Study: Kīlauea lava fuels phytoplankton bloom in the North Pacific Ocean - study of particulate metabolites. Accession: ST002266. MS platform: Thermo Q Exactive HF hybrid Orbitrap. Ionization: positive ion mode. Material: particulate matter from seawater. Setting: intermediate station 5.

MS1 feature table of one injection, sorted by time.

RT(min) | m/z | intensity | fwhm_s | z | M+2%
5.33 | 158.0029 | 6.6e5 | 5 | - | -
5.33 | 111.0206 | 5.7e5 | 5 | - | -
5.33 | 216.0963 | 1.1e5 | 22 | - | -
5.33 | 317.0910 | 4.6e4 | 14 | - | -
5.34 | 214.1151 | 3.9e4 | 28 | - | -
5.34 | 95.0496 | 8.3e5 | 4 | - | -
5.34 | 149.0597 | 3.4e5 | 3 | 1 | -
5.34 | 150.0852 | 2.1e5 | 3 | - | -
5.34 | 233.0784 | 1.5e5 | 3 | - | -
5.34 | 211.0965 | 9.8e4 | 3 | - | -
5.35 | 105.0339 | 5.3e4 | 4 | - | -
5.36 | 180.5746 | 3.4e4 | 9 | - | -
5.36 | 156.9906 | 2.3e5 | 2 | - | -
5.36 | 99.0141 | 4.4e4 | 5 | - | -
5.37 | 94.5465 | 1.3e5 | 9 | - | -
5.37 | 123.0458 | 1.0e5 | 8 | - | -
5.37 | 296.9707 | 9.6e4 | 242 | - | -
5.37 | 357.2357 | 4.0e4 | 4 | - | -
5.37 | 123.5506 | 3.8e4 | 34 | - | -
5.38 | 120.0238 | 2.5e5 | 5 | - | -
5.38 | 214.0639 | 3.6e4 | 32 | - | -
5.39 | 111.5222 | 6.6e4 | 16 | - | -
5.39 | 274.0896 | 6.0e4 | 7 | - | -
5.39 | 222.6039 | 5.8e4 | 9 | - | -
5.39 | 157.1223 | 4.3e4 | 7 | - | -
5.40 | 158.0029 | 6.4e5 | 4 | - | -
5.40 | 111.5380 | 5.3e4 | 13 | - | -
5.40 | 99.0139 | 3.7e4 | 1 | - | -
5.40 | 95.0496 | 7.1e5 | 5 | - | -
5.40 | 111.0206 | 5.9e5 | 1 | - | -
5.41 | 463.2297 | 5.9e4 | 3 | - | -
5.41 | 222.6058 | 4.9e4 | 2 | - | -
5.41 | 464.2351 | 3.5e4 | 3 | - | -
5.42 | 111.5376 | 4.8e4 | 3 | - | -
5.42 | 156.9907 | 2.4e5 | 2 | - | -
5.42 | 151.0915 | 1.1e5 | 4 | - | -
5.42 | 102.0425 | 4.3e4 | 10 | - | -
5.42 | 157.0859 | 3.7e4 | 5 | - | -
5.43 | 188.5634 | 2.1e5 | 2 | - | -
5.43 | 111.0205 | 5.5e5 | 7 | - | -
5.43 | 214.9859 | 3.5e4 | 4 | - | -
5.44 | 94.5461 | 1.3e5 | 6 | - | -
5.44 | 147.0663 | 3.5e4 | 4 | - | -
5.44 | 108.0232 | 3.3e4 | 2 | - | -
5.45 | 433.0294 | 3.9e4 | 8 | - | -
5.45 | 102.0265 | 3.7e4 | 3 | - | -
5.47 | 99.0141 | 4.5e4 | 2 | - | -
5.47 | 144.0430 | 9.9e4 | 294 | - | -
5.47 | 104.0710 | 7.5e4 | 589 | - | -
5.47 | 168.9607 | 6.3e4 | 559 | - | -
5.47 | 103.0344 | 3.6e4 | 12 | - | -
5.48 | 156.9906 | 2.5e5 | 5 | - | -
5.48 | 120.0238 | 2.5e5 | 40 | - | -
5.48 | 111.5379 | 5.3e4 | 4 | - | -
5.48 | 348.9325 | 3.4e4 | 38 | - | -
5.48 | 158.0028 | 6.6e5 | 5 | - | -
5.49 | 111.5221 | 6.9e4 | 6 | - | -
5.49 | 363.2278 | 4.8e4 | 2 | - | -
5.50 | 149.0233 | 2.7e5 | 5 | - | -
5.50 | 99.0140 | 3.4e4 | 2 | - | -
5.50 | 102.0917 | 9.8e4 | 17 | - | -
5.52 | 111.5219 | 4.1e4 | 2 | - | -
5.53 | 94.5460 | 1.6e5 | 6 | - | -
5.54 | 102.0917 | 8.2e4 | 13 | - | -
5.54 | 95.0496 | 6.2e5 | 6 | - | -
5.54 | 141.9834 | 5.4e4 | 12 | - | -
5.56 | 320.2221 | 5.1e4 | 2 | - | -
5.56 | 157.0859 | 3.2e4 | 5 | - | -
5.57 | 158.0029 | 6.0e5 | 2 | - | -
5.58 | 123.0458 | 1.1e5 | 7 | - | -
5.58 | 193.1275 | 3.7e4 | 3 | - | -
5.59 | 112.0183 | 2.5e5 | 323 | - | -
5.60 | 158.0029 | 6.2e5 | 2 | - | -
5.60 | 99.0140 | 4.1e4 | 4 | - | -
5.61 | 111.0206 | 5.6e5 | 5 | - | -
5.61 | 156.9906 | 2.3e5 | 2 | - | -
5.61 | 172.9962 | 3.3e4 | 10 | - | -
5.62 | 339.1580 | 1.0e5 | 3 | 1 | -
5.62 | 296.1411 | 6.1e4 | 3 | - | -
5.62 | 132.0353 | 3.9e4 | 3 | - | -
5.63 | 158.0029 | 6.1e5 | 1 | - | -
5.63 | 95.0496 | 5.5e5 | 3 | - | -
5.63 | 123.0458 | 1.2e5 | 13 | - | -
5.64 | 94.5460 | 1.4e5 | 9 | - | -
5.64 | 111.5221 | 5.7e4 | 11 | - | -
5.65 | 111.0206 | 5.3e5 | 3 | - | -
5.66 | 222.6057 | 5.1e4 | 12 | - | -
5.66 | 249.0952 | 4.0e5 | 3 | 1 | -
5.66 | 205.5646 | 3.8e4 | 3 | - | -
5.67 | 243.0877 | 1.7e5 | 3 | 1 | 14
5.67 | 245.1586 | 1.0e5 | 3 | - | -
5.67 | 228.1321 | 9.7e4 | 3 | - | -
5.67 | 113.0170 | 4.3e4 | 7 | - | -
5.68 | 183.9885 | 6.6e4 | 61 | - | -
5.68 | 102.0257 | 4.7e4 | 30 | - | -
5.70 | 371.2252 | 2.4e5 | 3 | 1 | -
5.71 | 197.0201 | 3.3e4 | 9 | - | -
5.72 | 158.0029 | 6.2e5 | 3 | - | -
5.74 | 111.0206 | 5.7e5 | 2 | - | -
5.74 | 103.0344 | 3.3e4 | 7 | - | -
5.75 | 188.5634 | 2.2e5 | 17 | - | -
5.75 | 222.6058 | 3.3e4 | 2 | - | -
5.76 | 190.0582 | 3.9e4 | 7 | - | -
5.76 | 99.0138 | 3.7e4 | 3 | - | -
5.77 | 111.5222 | 5.3e4 | 7 | - | -
5.77 | 274.0896 | 3.8e4 | 13 | - | -
5.78 | 156.9906 | 2.4e5 | 4 | - | -
5.78 | 95.0496 | 5.8e5 | 10 | - | -
5.80 | 158.0029 | 6.3e5 | 3 | - | -
5.80 | 135.0805 | 3.3e4 | 13 | - | -
5.80 | 111.0206 | 5.6e5 | 2 | - | -
5.81 | 149.0234 | 2.7e5 | 19 | - | -
5.81 | 183.9886 | 6.9e4 | 65 | - | -
5.81 | 99.0140 | 3.3e4 | 4 | - | -
5.82 | 171.1009 | 3.4e4 | 6 | - | -
5.83 | 111.0206 | 5.5e5 | 4 | - | -
5.84 | 479.1789 | 1.5e5 | 3 | 1 | -
5.85 | 111.0920 | 8.7e4 | 2 | - | -
5.86 | 218.2114 | 7.4e4 | 58 | - | -
5.88 | 99.0140 | 3.7e4 | 3 | - | -
5.88 | 214.9861 | 3.3e4 | 5 | - | -
5.89 | 207.1431 | 6.6e4 | 3 | - | -
5.89 | 292.2020 | 4.0e4 | 2 | - | -
5.89 | 111.5221 | 5.5e4 | 8 | - | -
5.89 | 99.0141 | 3.9e4 | 6 | - | -
5.89 | 214.0641 | 3.3e4 | 11 | - | -
5.91 | 222.6044 | 5.4e4 | 9 | - | -
5.91 | 197.0201 | 3.5e4 | 7 | - | -
5.92 | 111.0206 | 5.8e5 | 3 | - | -
5.92 | 90.5075 | 4.1e4 | 10 | - | -
5.93 | 95.0496 | 4.5e5 | 2 | - | -
5.93 | 245.1587 | 1.1e5 | 3 | - | -
5.94 | 111.0206 | 5.6e5 | 3 | - | -
5.94 | 228.1322 | 1.3e5 | 3 | - | -
5.94 | 156.9906 | 2.4e5 | 2 | - | -
5.95 | 95.0496 | 4.5e5 | 3 | - | -
5.95 | 531.0721 | 1.8e5 | 3 | - | -
5.95 | 273.2067 | 8.4e4 | 4 | 2 | -
5.95 | 428.1757 | 5.8e4 | 2 | - | -
5.95 | 550.0956 | 5.3e4 | 2 | - | -
5.95 | 548.0987 | 4.6e4 | 3 | - | -
5.95 | 102.0258 | 4.5e4 | 11 | - | -
5.96 | 533.0691 | 2.1e5 | 3 | 1 | 60
5.96 | 306.5247 | 3.7e4 | 2 | - | -
5.96 | 442.2590 | 5.4e5 | 2 | 1 | 4
5.96 | 184.0030 | 1.2e5 | 482 | - | -
5.96 | 295.2381 | 6.0e4 | 3 | - | -
5.97 | 188.5634 | 1.6e5 | 2 | - | -
5.97 | 158.9861 | 1.2e5 | 300 | - | -
5.97 | 422.2094 | 3.9e4 | 2 | - | -
5.98 | 102.0425 | 4.2e4 | 13 | - | -
5.98 | 197.0201 | 4.1e4 | 9 | - | -
5.99 | 156.9906 | 2.4e5 | 3 | - | -
5.99 | 94.5459 | 1.6e5 | 3 | - | -
5.99 | 683.3792 | 5.9e4 | 2 | - | -
5.99 | 222.6056 | 4.3e4 | 1 | - | -
5.99 | 397.1878 | 4.2e4 | 3 | 2 | -
5.99 | 187.0754 | 3.3e4 | 2 | - | -
5.99 | 259.1078 | 4.3e4 | 3 | - | -
5.99 | 701.3896 | 3.8e4 | 2 | - | -
6.00 | 95.0496 | 4.3e5 | 4 | - | -
6.00 | 99.0140 | 4.8e4 | 2 | - | -
6.00 | 158.0029 | 6.0e5 | 3 | - | -
6.00 | 149.0234 | 2.6e5 | 30 | - | -
6.01 | 156.9907 | 2.3e5 | 2 | - | -
6.01 | 141.9835 | 5.6e4 | 7 | - | -
6.02 | 102.0917 | 7.7e4 | 9 | - | -
6.03 | 188.5634 | 1.9e5 | 10 | - | -
6.03 | 141.9834 | 5.5e4 | 6 | - | -
6.04 | 99.0139 | 3.7e4 | 4 | - | -
6.06 | 264.1169 | 7.1e4 | 3 | - | -
6.07 | 207.1241 | 1.3e5 | 3 | - | -
6.07 | 111.5222 | 6.9e4 | 9 | - | -
6.08 | 156.9906 | 2.3e5 | 3 | - | -
6.08 | 158.0029 | 6.2e5 | 7 | - | -
6.08 | 99.0141 | 4.0e4 | 6 | - | -
6.09 | 195.1380 | 3.4e4 | 4 | - | -
6.09 | 156.9906 | 2.1e5 | 2 | - | -
6.10 | 222.6043 | 5.6e4 | 8 | - | -
6.10 | 523.2212 | 4.3e4 | 2 | - | -
6.11 | 181.0478 | 7.3e4 | 32 | - | -
6.12 | 95.0496 | 4.2e5 | 4 | - | -
6.12 | 120.0238 | 1.8e5 | 57 | - | -
6.14 | 197.0201 | 3.7e4 | 3 | - | -
6.15 | 95.0496 | 4.6e5 | 2 | - | -
6.15 | 156.9907 | 2.4e5 | 4 | - | -
6.16 | 111.0206 | 5.2e5 | 4 | - | -
6.16 | 94.5461 | 1.5e5 | 7 | - | -
6.17 | 99.0141 | 3.8e4 | 5 | - | -
6.17 | 397.1890 | 3.5e4 | 2 | - | -
6.18 | 95.0496 | 4.6e5 | 2 | - | -
6.19 | 197.0200 | 3.5e4 | 2 | - | -
6.19 | 181.0717 | 3.5e4 | 6 | - | -
6.20 | 111.5220 | 5.5e4 | 4 | - | -
6.20 | 553.2506 | 3.9e4 | 2 | - | -
6.21 | 111.0206 | 6.0e5 | 3 | - | -
6.21 | 156.9907 | 2.4e5 | 5 | - | -
6.21 | 272.1989 | 3.5e4 | 3 | - | -
6.22 | 102.0917 | 8.3e4 | 6 | - | -
6.22 | 236.1646 | 9.6e4 | 4 | - | -
6.22 | 169.0088 | 6.0e4 | 143 | - | -
6.23 | 115.0757 | 3.4e4 | 36 | - | -
6.24 | 95.0496 | 4.6e5 | 3 | - | -
6.24 | 94.5461 | 1.4e5 | 6 | - | -
6.24 | 214.1151 | 3.3e4 | 6 | - | -
6.25 | 111.5221 | 4.9e4 | 7 | - | -
6.25 | 188.5634 | 2.2e5 | 2 | - | -
6.25 | 467.2828 | 9.9e4 | 2 | 1 | -
6.25 | 141.9835 | 6.1e4 | 9 | - | -
6.26 | 197.0200 | 3.7e4 | 6 | - | -
6.26 | 102.0425 | 5.0e4 | 15 | - | -
6.28 | 94.5464 | 1.4e5 | 5 | - | -
6.28 | 101.9847 | 1.0e5 | 360 | - | -
6.29 | 141.9834 | 5.4e4 | 5 | - | -
6.30 | 158.0029 | 5.9e5 | 16 | - | -
6.30 | 111.0206 | 5.3e5 | 4 | - | -
6.30 | 95.0497 | 4.4e5 | 6 | - | -
6.31 | 188.5635 | 2.1e5 | 6 | - | -
6.31 | 94.5461 | 1.7e5 | 5 | - | -
6.31 | 304.6903 | 3.5e4 | 26 | - | -
6.31 | 203.1278 | 4.6e4 | 2 | - | -
6.31 | 162.0676 | 3.3e4 | 2 | - | -
6.31 | 185.1173 | 3.3e4 | 11 | - | -
6.32 | 361.1969 | 5.4e4 | 3 | - | -
6.32 | 360.1907 | 5.1e4 | 3 | - | -
6.32 | 156.9907 | 2.5e5 | 3 | - | -
6.33 | 359.1842 | 3.8e4 | 2 | - | -
6.33 | 323.1280 | 3.5e4 | 2 | - | -
6.33 | 102.0917 | 8.0e4 | 9 | - | -
6.35 | 201.1499 | 1.6e5 | 59 | - | -
6.35 | 111.5220 | 5.5e4 | 3 | - | -
6.35 | 102.0424 | 4.8e4 | 10 | - | -
6.35 | 197.0198 | 3.7e4 | 2 | - | -
6.36 | 99.0141 | 4.5e4 | 3 | - | -
6.36 | 111.0206 | 5.3e5 | 5 | - | -
6.36 | 218.1571 | 2.8e5 | 60 | - | -
6.37 | 156.9907 | 2.3e5 | 4 | - | -
6.37 | 198.1490 | 8.9e4 | 3 | - | -
6.37 | 216.1595 | 5.3e4 | 3 | - | -
6.38 | 296.1412 | 1.3e5 | 3 | 1 | -
6.38 | 141.9835 | 4.9e4 | 8 | - | -
6.39 | 111.5222 | 5.6e4 | 6 | - | -
6.40 | 169.0088 | 5.8e4 | 15 | - | -
6.40 | 102.0917 | 7.7e4 | 13 | - | -
6.41 | 197.0200 | 3.5e4 | 5 | - | -
6.41 | 171.0345 | 5.2e5 | 339 | - | -
6.41 | 470.9427 | 7.1e4 | 2 | - | -
6.43 | 169.0859 | 1.7e5 | 9 | 1 | -
6.44 | 112.0375 | 3.3e4 | 12 | - | -
6.45 | 243.1592 | 5.0e4 | 7 | - | -
6.45 | 222.6059 | 5.0e4 | 2 | - | -
6.47 | 95.0496 | 4.0e5 | 2 | - | -
6.47 | 625.0045 | 5.4e4 | 3 | - | -
6.47 | 623.0074 | 5.2e4 | 3 | - | -
6.47 | 156.9906 | 2.3e5 | 3 | - | -
6.48 | 111.5220 | 4.5e4 | 3 | - | -
6.48 | 157.0858 | 3.7e4 | 6 | - | -
6.48 | 149.0961 | 3.6e4 | 4 | - | -
6.48 | 155.9873 | 4.6e4 | 184 | - | -
6.49 | 201.1306 | 1.1e5 | 61 | - | -
6.49 | 201.1462 | 7.0e4 | 49 | - | -
6.49 | 141.9834 | 5.4e4 | 4 | - | -
6.49 | 198.0172 | 3.5e4 | 46 | - | -
6.49 | 158.0029 | 5.7e5 | 5 | - | -
6.49 | 99.0141 | 3.5e4 | 4 | - | -
6.50 | 149.0234 | 2.5e5 | 11 | - | -
6.52 | 95.0496 | 4.0e5 | 5 | - | -
6.52 | 111.5219 | 4.8e4 | 2 | - | -
6.52 | 197.0201 | 3.7e4 | 6 | - | -
6.53 | 113.0359 | 1.1e5 | 137 | - | -
6.53 | 202.1434 | 5.9e4 | 59 | - | -
6.53 | 158.0029 | 5.6e5 | 2 | - | -
6.53 | 188.5634 | 2.1e5 | 15 | 2 | -
6.53 | 240.1390 | 5.3e4 | 55 | - | -
6.54 | 168.0162 | 4.9e5 | 542 | - | -
6.54 | 245.1587 | 3.5e4 | 3 | - | -
6.54 | 156.9907 | 2.3e5 | 2 | - | -
6.55 | 304.2482 | 3.4e4 | 21 | - | -
6.55 | 158.0029 | 5.9e5 | 6 | - | -
6.55 | 111.0206 | 5.2e5 | 5 | - | -
6.55 | 477.0853 | 5.7e4 | 3 | - | -
6.55 | 222.6055 | 5.6e4 | 4 | - | -
6.57 | 228.1322 | 3.7e4 | 4 | - | -
6.57 | 101.7687 | 3.2e4 | 2 | - | -
6.57 | 149.0234 | 2.5e5 | 12 | - | -
6.57 | 422.2093 | 5.1e4 | 3 | - | -
6.57 | 111.5222 | 4.7e4 | 5 | - | -
6.58 | 95.0496 | 3.8e5 | 10 | - | -
6.58 | 102.0426 | 4.8e4 | 12 | - | -
6.60 | 99.0140 | 3.5e4 | 5 | - | -
6.60 | 102.0916 | 7.1e4 | 2 | - | -
6.60 | 141.9835 | 5.2e4 | 9 | - | -
6.60 | 208.1332 | 4.7e4 | 16 | - | -
6.63 | 111.0205 | 6.0e5 | 5 | - | -
6.64 | 597.3459 | 6.3e4 | 3 | 1 | -
6.64 | 222.6037 | 5.8e4 | 12 | - | -
6.64 | 219.1605 | 3.7e4 | 55 | - | -
6.64 | 214.9862 | 3.6e4 | 23 | - | -
6.65 | 111.5220 | 5.0e4 | 4 | - | -
6.66 | 197.0201 | 4.2e4 | 7 | - | -
6.67 | 156.9906 | 2.4e5 | 6 | - | -
6.67 | 181.0716 | 3.8e4 | 8 | - | -
6.68 | 280.1577 | 1.2e5 | 3 | - | -
6.68 | 303.8838 | 9.5e4 | 2 | - | -
6.69 | 111.0206 | 5.2e5 | 3 | - | -
6.69 | 343.2116 | 2.3e5 | 3 | 1 | -
6.69 | 188.5634 | 1.9e5 | 4 | - | -
6.70 | 111.5219 | 6.1e4 | 3 | - | -
6.70 | 102.0424 | 5.6e4 | 7 | - | -
6.70 | 141.9831 | 4.4e4 | 2 | - | -
6.70 | 197.0199 | 3.9e4 | 1 | - | -
6.70 | 342.2053 | 3.4e4 | 2 | - | -
6.70 | 491.1770 | 8.2e4 | 3 | 1 | -
6.71 | 205.0860 | 4.7e4 | 3 | - | -
6.71 | 411.2199 | 4.2e4 | 2 | - | -
6.71 | 99.0140 | 3.7e4 | 4 | - | -
6.72 | 197.0200 | 3.4e4 | 2 | - | -
6.72 | 111.0234 | 3.4e4 | 4 | - | -
6.72 | 101.7686 | 3.4e4 | 2 | - | -
6.72 | 102.3009 | 3.4e4 | 2 | - | -
6.73 | 141.9834 | 5.0e4 | 2 | - | -
6.74 | 149.0961 | 3.5e4 | 4 | - | -
6.75 | 188.5634 | 1.8e5 | 2 | - | -
6.75 | 426.2406 | 4.0e4 | 3 | - | -
6.75 | 141.9835 | 5.2e4 | 2 | - | -
6.75 | 223.0126 | 3.6e4 | 65 | - | -
6.76 | 102.0422 | 5.3e4 | 6 | - | -
6.76 | 209.2012 | 5.0e4 | 25 | - | -
6.77 | 95.0496 | 3.3e5 | 4 | - | -
6.78 | 156.9906 | 2.3e5 | 5 | - | -
6.78 | 102.0263 | 5.0e4 | 7 | - | -
6.78 | 111.0206 | 5.3e5 | 4 | - | -
6.78 | 102.0258 | 4.1e4 | 9 | - | -
6.78 | 101.7687 | 3.4e4 | 8 | - | -
6.80 | 141.9833 | 4.4e4 | 3 | - | -
6.80 | 111.0206 | 5.1e5 | 2 | - | -
6.81 | 188.5634 | 1.9e5 | 5 | - | -
6.81 | 99.0142 | 3.5e4 | 4 | - | -
6.81 | 158.0029 | 5.5e5 | 16 | - | -
6.81 | 218.1571 | 1.4e5 | 2 | - | -
6.81 | 231.1431 | 7.5e4 | 3 | - | -
6.82 | 111.0205 | 5.5e5 | 2 | - | -
6.82 | 214.9860 | 3.5e4 | 7 | - | -
6.82 | 222.6051 | 5.9e4 | 10 | - | -
6.83 | 131.5336 | 2.2e5 | 105 | - | -
6.83 | 141.9834 | 5.9e4 | 3 | - | -
6.83 | 169.0860 | 4.7e4 | 4 | - | -
6.83 | 260.1493 | 3.4e4 | 35 | - | -
6.84 | 218.1571 | 1.3e5 | 4 | - | -
6.84 | 183.9886 | 6.3e4 | 24 | - | -
6.84 | 111.5220 | 4.4e4 | 5 | - | -
6.85 | 102.0916 | 5.9e4 | 2 | - | -
6.86 | 343.1956 | 3.9e4 | 4 | - | -
6.86 | 188.5634 | 1.7e5 | 1 | - | -
6.86 | 194.0594 | 4.4e4 | 70 | - | -
6.87 | 141.9834 | 4.3e4 | 3 | - | -
6.87 | 197.0201 | 4.0e4 | 6 | - | -
6.88 | 152.9949 | 2.9e5 | 336 | - | -
6.88 | 99.0140 | 3.5e4 | 3 | - | -
6.88 | 124.0413 | 2.1e5 | 6 | - | -
6.88 | 102.3009 | 3.4e4 | 4 | - | -
6.89 | 188.5634 | 1.9e5 | 2 | - | -
6.89 | 141.9836 | 5.5e4 | 3 | - | -
6.91 | 135.0966 | 3.6e4 | 4 | - | -
6.91 | 134.0903 | 1.1e5 | 3 | - | -
6.91 | 169.0088 | 6.4e4 | 26 | - | -
6.91 | 301.1789 | 4.4e4 | 2 | - | -
6.91 | 302.1850 | 3.7e4 | 2 | - | -
6.91 | 309.2537 | 3.4e4 | 2 | - | -
6.92 | 133.0841 | 1.1e5 | 3 | - | -
6.93 | 218.1572 | 1.1e5 | 7 | - | -
6.93 | 214.9862 | 4.1e4 | 7 | - | -
6.94 | 188.5634 | 2.5e5 | 2 | - | -
6.94 | 156.9907 | 2.0e5 | 3 | - | -
6.94 | 181.0478 | 1.0e5 | 48 | - | -
6.94 | 102.0917 | 8.8e4 | 6 | - | -
6.94 | 149.0234 | 2.4e5 | 12 | - | -
6.95 | 214.9854 | 3.5e4 | 2 | - | -
6.95 | 163.0754 | 8.1e4 | 4 | - | -
6.95 | 102.0258 | 5.9e4 | 34 | - | -
6.96 | 149.0234 | 2.2e5 | 3 | - | -
6.96 | 216.0964 | 9.1e4 | 95 | - | -
6.96 | 126.5423 | 3.8e4 | 13 | - | -
6.96 | 612.3072 | 3.4e4 | 3 | - | -
6.96 | 613.3126 | 3.3e4 | 2 | - | -
6.97 | 209.0768 | 7.6e4 | 7 | - | -
6.97 | 197.0201 | 4.8e4 | 9 | - | -
6.97 | 141.9834 | 4.2e4 | 4 | - | -
6.97 | 605.2972 | 4.2e4 | 4 | - | -
6.97 | 180.5437 | 3.6e4 | 16 | - | -
6.98 | 111.0206 | 5.3e5 | 5 | - | -
6.98 | 153.9934 | 1.0e5 | 412 | - | -
6.98 | 188.5635 | 2.8e5 | 3 | - | -
6.98 | 181.1223 | 5.8e4 | 5 | - | -
6.99 | 95.0496 | 3.9e5 | 49 | - | -
6.99 | 155.9907 | 1.2e5 | 396 | - | -
6.99 | 222.6039 | 6.0e4 | 3 | - | -
6.99 | 396.8016 | 3.4e4 | 2 | - | -
6.99 | 601.2600 | 6.2e4 | 3 | - | -
6.99 | 274.0897 | 5.7e4 | 4 | - | -
